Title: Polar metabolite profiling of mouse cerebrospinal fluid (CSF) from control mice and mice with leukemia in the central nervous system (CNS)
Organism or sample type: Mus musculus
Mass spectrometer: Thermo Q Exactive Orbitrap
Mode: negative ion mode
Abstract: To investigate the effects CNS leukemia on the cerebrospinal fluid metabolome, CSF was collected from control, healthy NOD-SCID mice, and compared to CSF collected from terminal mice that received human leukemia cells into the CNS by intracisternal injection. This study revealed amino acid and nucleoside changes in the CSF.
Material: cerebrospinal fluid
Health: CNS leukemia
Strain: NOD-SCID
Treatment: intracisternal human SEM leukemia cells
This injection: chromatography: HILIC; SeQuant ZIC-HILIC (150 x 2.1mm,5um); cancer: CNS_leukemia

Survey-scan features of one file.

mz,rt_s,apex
425.039,703,4.5e7
94.981,703,1.1e7
337.022,703,8.7e6
424.042,704,1.1e7
123.999,705,9.4e6
394.966,706,1.1e8
306.986,706,1.1e7
257.982,706,6.9e6
165.041,707,1.6e8
209.030,707,1.1e8
88.988,707,5.8e7
147.030,707,1.9e7
427.055,708,4.9e7
426.058,708,1.2e7
279.036,708,6.4e6
88.988,710,2.5e8
307.012,710,9.5e7
306.016,710,2.3e7
304.996,711,1.3e7
322.972,713,5.7e6
220.940,714,9.6e7
88.988,715,3.9e8
148.955,716,2.0e7
132.995,716,5.0e6
298.917,717,4.4e7
138.971,719,5.5e6
88.988,721,2.4e8
235.010,724,3.3e7
138.971,724,2.3e7
89.024,724,5.8e6
394.966,726,5.2e7
306.986,726,5.5e6
105.019,727,4.0e7
147.030,727,1.4e7
128.035,727,1.1e7
96.960,729,5.3e7
194.928,729,3.4e7
232.046,729,1.1e7
191.020,734,1.4e8
111.009,734,1.4e7
